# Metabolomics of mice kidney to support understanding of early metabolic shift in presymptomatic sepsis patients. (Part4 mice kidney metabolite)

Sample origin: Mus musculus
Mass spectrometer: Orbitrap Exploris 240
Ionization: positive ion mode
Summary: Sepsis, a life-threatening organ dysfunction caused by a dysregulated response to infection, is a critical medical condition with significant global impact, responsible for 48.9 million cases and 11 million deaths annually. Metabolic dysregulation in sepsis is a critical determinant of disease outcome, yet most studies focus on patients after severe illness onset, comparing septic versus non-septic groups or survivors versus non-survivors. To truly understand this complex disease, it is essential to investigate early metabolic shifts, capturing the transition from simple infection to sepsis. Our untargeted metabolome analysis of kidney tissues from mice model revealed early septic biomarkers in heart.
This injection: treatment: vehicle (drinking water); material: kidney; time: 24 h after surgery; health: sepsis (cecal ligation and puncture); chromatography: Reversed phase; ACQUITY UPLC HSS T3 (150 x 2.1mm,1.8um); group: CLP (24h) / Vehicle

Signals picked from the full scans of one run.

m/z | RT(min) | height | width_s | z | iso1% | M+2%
677.379 | 6.78 | 4.8e6 | 3 | 2 | 74 | -
362.208 | 6.78 | 3.7e6 | 3 | 1 | 20 | -
764.411 | 6.80 | 3.2e6 | 3 | 2 | 80 | -
401.276 | 6.81 | 7.6e6 | 3 | 1 | 18 | -
318.181 | 6.82 | 1.6e7 | 3 | 1 | 18 | -
330.239 | 6.82 | 1.3e7 | 3 | 1 | 18 | -
277.158 | 6.82 | 6.0e6 | 4 | 1 | 13 | -
352.221 | 6.82 | 5.7e6 | 3 | 1 | 18 | -
559.984 | 6.83 | 3.1e6 | 3 | 3 | 94 | -
604.009 | 6.84 | 3.1e7 | 3 | 3 | 108 | -
170.118 | 6.84 | 3.3e6 | 3 | - | - | -
905.511 | 6.84 | 3.1e6 | 3 | 2 | 113 | -
279.170 | 6.85 | 4.3e7 | 4 | 1 | 15 | 1
301.152 | 6.85 | 4.6e6 | 4 | 1 | 15 | -
648.365 | 6.85 | 4.0e6 | 3 | 2 | 72 | -
714.902 | 6.85 | 3.5e6 | 3 | 2 | 85 | -
472.313 | 6.87 | 6.1e6 | 3 | 1 | 25 | -
350.208 | 6.87 | 3.4e6 | 5 | 1 | 18 | -
695.370 | 6.89 | 4.4e6 | 3 | 3 | 110 | -
159.065 | 6.90 | 4.8e6 | 3 | - | - | -
389.219 | 6.90 | 4.5e6 | 3 | 1 | 24 | -
236.113 | 6.90 | 3.4e6 | 3 | - | - | -
309.181 | 6.92 | 3.6e6 | 4 | 1 | 16 | -
245.186 | 6.93 | 8.2e7 | 5 | 1 | 13 | 1
489.365 | 6.93 | 7.6e6 | 3 | 1 | 27 | -
267.168 | 6.93 | 6.2e6 | 5 | 1 | 12 | -
146.118 | 6.93 | 5.6e6 | 3 | - | - | -
217.107 | 6.93 | 5.3e6 | 3 | 1 | 13 | -
602.304 | 6.93 | 4.8e6 | 3 | 2 | 66 | -
686.722 | 6.93 | 4.7e6 | 3 | 3 | 116 | -
313.155 | 6.93 | 3.9e6 | 3 | 1 | 23 | -
318.181 | 6.94 | 7.1e6 | 3 | 1 | 16 | -
502.786 | 6.94 | 5.4e6 | 3 | 2 | 52 | -
619.577 | 6.94 | 3.3e6 | 3 | 2 | 43 | -
733.085 | 6.95 | 5.8e6 | 3 | 3 | 126 | -
662.857 | 6.96 | 7.8e6 | 3 | 2 | 75 | -
415.292 | 6.98 | 3.9e7 | 3 | 1 | 22 | 3
536.338 | 6.98 | 2.9e7 | 3 | 2 | 64 | -
437.274 | 6.98 | 1.1e7 | 3 | 1 | 21 | -
279.170 | 6.98 | 9.0e6 | 5 | 1 | 17 | -
435.240 | 6.99 | 4.2e6 | 3 | 2 | 46 | -
344.255 | 7.00 | 1.6e7 | 3 | 1 | 18 | -
618.888 | 7.00 | 8.6e6 | 3 | 2 | 68 | -
366.237 | 7.00 | 6.9e6 | 3 | 1 | 17 | -
783.685 | 7.02 | 4.8e6 | 3 | 2 | 60 | -
318.181 | 7.02 | 4.2e6 | 3 | 1 | 19 | -
627.149 | 7.02 | 3.5e6 | 3 | - | - | -
391.201 | 7.02 | 2.9e6 | 3 | - | - | -
627.350 | 7.02 | 2.9e6 | 3 | - | - | -
772.383 | 7.02 | 2.9e6 | 4 | 2 | 105 | -
736.865 | 7.04 | 3.9e6 | 3 | 2 | 85 | -
823.937 | 7.04 | 3.8e6 | 3 | 2 | 50 | -
625.896 | 7.04 | 3.1e6 | 3 | 2 | 59 | -
783.435 | 7.04 | 3.1e6 | 4 | 2 | 147 | -
529.330 | 7.05 | 3.3e7 | 3 | 2 | 59 | -
277.158 | 7.05 | 1.2e7 | 3 | 1 | 12 | 5
778.431 | 7.05 | 7.1e6 | 3 | 3 | 132 | -
787.189 | 7.05 | 4.4e6 | 3 | 2 | 49 | -
629.953 | 7.05 | 3.6e6 | 3 | - | - | -
967.518 | 7.06 | 3.0e6 | 3 | 1 | 11 | -
827.434 | 7.10 | 1.5e7 | 3 | 2 | 90 | -
540.304 | 7.10 | 9.9e6 | 3 | 2 | 64 | -
838.425 | 7.10 | 3.9e6 | 3 | 2 | 92 | -
971.021 | 7.12 | 4.2e6 | 3 | 1 | 8 | -
970.771 | 7.12 | 3.8e6 | 3 | 2 | 90 | -
777.018 | 7.12 | 3.4e6 | 3 | - | - | -
776.818 | 7.12 | 3.0e6 | 3 | - | - | -
259.202 | 7.13 | 7.8e7 | 5 | 1 | 14 | 1
517.396 | 7.13 | 9.7e6 | 3 | 1 | 30 | 6
281.184 | 7.13 | 8.4e6 | 4 | 1 | 13 | -
845.918 | 7.13 | 3.8e6 | 3 | 2 | 119 | -
852.694 | 7.13 | 3.2e6 | 3 | 2 | 63 | -
146.118 | 7.13 | 2.9e6 | 5 | - | - | -
507.318 | 7.14 | 4.5e6 | 3 | 1 | 31 | -
593.329 | 7.14 | 4.3e6 | 3 | 1 | 29 | -
352.160 | 7.16 | 2.0e7 | 3 | 1 | 15 | -
275.113 | 7.16 | 1.1e7 | 3 | 1 | 12 | -
638.691 | 7.16 | 3.4e6 | 3 | 3 | 90 | -
697.898 | 7.16 | 3.4e6 | 3 | 2 | 43 | -
332.197 | 7.17 | 7.3e6 | 3 | 1 | 19 | -
514.360 | 7.18 | 8.9e6 | 3 | 1 | 32 | -
209.201 | 7.18 | 5.8e6 | 3 | 1 | 15 | -
834.441 | 7.18 | 3.2e6 | 3 | 2 | 95 | -
344.255 | 7.19 | 2.9e6 | 3 | 1 | 16 | -
840.227 | 7.20 | 5.0e6 | 3 | 2 | 64 | -
677.367 | 7.20 | 3.3e6 | 3 | 1 | 45 | 23
672.383 | 7.21 | 3.9e6 | 3 | - | - | -
672.584 | 7.21 | 3.6e6 | 3 | - | - | -
726.802 | 7.21 | 3.2e6 | 3 | - | - | -
726.659 | 7.21 | 3.1e6 | 3 | - | - | -
218.211 | 7.22 | 4.0e6 | 3 | - | - | -
293.186 | 7.23 | 2.6e7 | 3 | 1 | 17 | -
315.168 | 7.23 | 4.2e6 | 3 | 1 | 16 | -
813.445 | 7.23 | 3.7e6 | 3 | 3 | 123 | -
332.197 | 7.25 | 4.0e6 | 3 | 1 | 19 | -
183.078 | 7.25 | 2.9e6 | 3 | - | - | -
613.429 | 7.27 | 1.5e7 | 3 | 1 | 33 | -
651.873 | 7.29 | 6.4e6 | 3 | 2 | 76 | -
658.880 | 7.30 | 5.7e6 | 3 | 2 | 70 | -
163.133 | 7.32 | 1.3e7 | 3 | 1 | 8 | -
107.070 | 7.32 | 5.8e6 | 3 | - | - | -
89.060 | 7.32 | 4.1e6 | 3 | - | - | -
358.270 | 7.34 | 1.2e7 | 3 | 1 | 20 | -
380.252 | 7.34 | 4.0e6 | 3 | 1 | 19 | -
651.368 | 7.38 | 2.9e6 | 3 | 3 | 117 | -
171.149 | 7.39 | 2.4e7 | 3 | 1 | 9 | -
322.210 | 7.39 | 4.1e6 | 3 | - | - | -
300.228 | 7.39 | 3.3e6 | 3 | - | - | -
200.165 | 7.40 | 6.0e6 | 3 | - | - | -
254.173 | 7.40 | 3.0e6 | 3 | - | - | -
627.444 | 7.41 | 7.0e7 | 3 | 1 | 36 | 7
649.427 | 7.41 | 9.4e6 | 3 | 1 | 37 | -
828.946 | 7.43 | 9.1e6 | 3 | 2 | 64 | -
829.197 | 7.43 | 8.7e6 | 3 | - | - | -
663.359 | 7.43 | 7.1e6 | 3 | - | - | -
663.559 | 7.43 | 6.9e6 | 3 | - | - | -
828.696 | 7.43 | 5.1e6 | 3 | 1 | 69 | -
663.759 | 7.43 | 4.8e6 | 3 | - | - | -
556.407 | 7.43 | 4.7e6 | 3 | - | - | -
663.158 | 7.43 | 4.0e6 | 3 | - | - | -
814.690 | 7.45 | 2.9e7 | 3 | 2 | 59 | -
651.954 | 7.45 | 2.7e7 | 3 | - | - | -
814.941 | 7.45 | 2.6e7 | 3 | - | - | -
652.154 | 7.45 | 2.5e7 | 3 | - | - | -
652.355 | 7.45 | 1.8e7 | 3 | - | - | -
651.753 | 7.45 | 1.5e7 | 3 | 1 | 24 | -
814.440 | 7.45 | 1.5e7 | 3 | 1 | 54 | -
728.606 | 7.45 | 9.2e6 | 3 | - | - | -
728.806 | 7.45 | 8.6e6 | 3 | - | - | -
910.506 | 7.45 | 5.1e6 | 3 | - | - | -
607.340 | 7.45 | 4.4e6 | 3 | - | - | -
607.173 | 7.45 | 3.7e6 | 3 | 3 | 57 | -
778.074 | 7.45 | 3.7e6 | 3 | - | - | -
875.331 | 7.45 | 3.5e6 | 3 | - | - | -
728.406 | 7.46 | 9.2e6 | 3 | 1 | 9 | -
652.555 | 7.46 | 7.6e6 | 3 | - | - | -
728.205 | 7.46 | 5.3e6 | 3 | - | - | -
729.007 | 7.46 | 4.9e6 | 3 | - | - | -
910.255 | 7.46 | 4.8e6 | 3 | 2 | 60 | -
543.463 | 7.46 | 4.0e6 | 3 | 3 | 80 | -
748.621 | 7.48 | 4.8e6 | 3 | - | - | -
748.219 | 7.49 | 5.4e6 | 3 | - | - | -
748.420 | 7.49 | 5.4e6 | 3 | - | - | -
771.036 | 7.50 | 2.0e8 | 3 | 1 | 3 | -
770.836 | 7.50 | 1.8e8 | 3 | 1 | 10 | -
771.237 | 7.50 | 1.6e8 | 3 | 1 | 1 | -
642.698 | 7.50 | 1.3e8 | 3 | - | - | -
642.532 | 7.50 | 1.2e8 | 3 | 3 | 85 | -
771.437 | 7.50 | 9.2e7 | 3 | - | - | -
770.636 | 7.50 | 8.6e7 | 3 | 1 | 53 | -
643.032 | 7.50 | 6.0e7 | 3 | - | - | -
642.365 | 7.50 | 5.7e7 | 3 | 1 | 21 | -
963.543 | 7.50 | 2.2e7 | 3 | - | - | -
963.294 | 7.50 | 2.1e7 | 3 | 2 | 82 | -
775.433 | 7.50 | 1.3e7 | 3 | - | - | -
775.633 | 7.50 | 9.4e6 | 3 | - | - | -
775.233 | 7.50 | 9.4e6 | 3 | - | - | -
963.042 | 7.50 | 9.4e6 | 3 | 1 | 97 | -
646.362 | 7.50 | 8.2e6 | 3 | - | - | -
781.820 | 7.50 | 7.9e6 | 3 | - | - | -
646.195 | 7.50 | 7.3e6 | 3 | 3 | 92 | -
85.694 | 7.50 | 6.9e6 | 2 | - | - | -
781.619 | 7.50 | 6.9e6 | 3 | - | - | -
651.685 | 7.50 | 6.2e6 | 3 | - | - | -
550.885 | 7.50 | 6.1e6 | 4 | - | - | -
551.028 | 7.50 | 6.0e6 | 3 | - | - | -
71.412 | 7.50 | 5.9e6 | 3 | - | - | -
551.171 | 7.50 | 5.6e6 | 3 | - | - | -
775.835 | 7.50 | 5.4e6 | 3 | - | - | -
71.393 | 7.50 | 5.4e6 | 3 | - | - | -
775.032 | 7.50 | 5.4e6 | 3 | 1 | 64 | -
782.021 | 7.50 | 5.2e6 | 3 | - | - | -
651.518 | 7.50 | 4.7e6 | 3 | 3 | 125 | -
71.430 | 7.50 | 4.5e6 | 3 | - | - | -
782.221 | 7.50 | 4.3e6 | 2 | - | - | -
85.716 | 7.50 | 4.0e6 | 3 | - | - | -
85.627 | 7.50 | 3.8e6 | 3 | - | - | -
551.315 | 7.50 | 3.6e6 | 3 | - | - | -
550.741 | 7.50 | 3.1e6 | 3 | - | - | -
703.634 | 7.51 | 6.6e7 | 3 | 2 | 48 | -
703.384 | 7.51 | 4.2e7 | 3 | 2 | 126 | -
937.509 | 7.51 | 1.6e7 | 3 | 3 | 151 | -
563.109 | 7.51 | 9.4e6 | 3 | - | - | -
563.309 | 7.51 | 6.2e6 | 3 | - | - | -
562.908 | 7.51 | 4.8e6 | 3 | - | - | -
202.078 | 7.51 | 4.8e6 | 4 | - | - | -
563.510 | 7.51 | 4.6e6 | 3 | - | - | -
945.168 | 7.51 | 3.1e6 | 2 | - | - | -
78.182 | 7.51 | 3.0e6 | 2 | - | - | -
781.419 | 7.51 | 2.9e6 | 3 | - | - | -
856.469 | 7.52 | 2.9e6 | 2 | 3 | 138 | -
187.126 | 7.55 | 1.0e7 | 3 | 1 | 10 | -
214.090 | 7.58 | 6.4e6 | 3 | - | - | -
364.197 | 7.60 | 8.3e6 | 3 | 1 | 16 | -
369.152 | 7.60 | 5.3e6 | 3 | - | - | -
570.423 | 7.65 | 1.2e7 | 3 | 1 | 35 | -
246.243 | 7.65 | 6.5e6 | 3 | - | - | -
683.546 | 7.66 | 5.6e7 | 3 | 1 | 2 | -
820.053 | 7.66 | 5.1e7 | 3 | 1 | 6 | -
683.379 | 7.66 | 4.6e7 | 3 | 3 | 102 | -
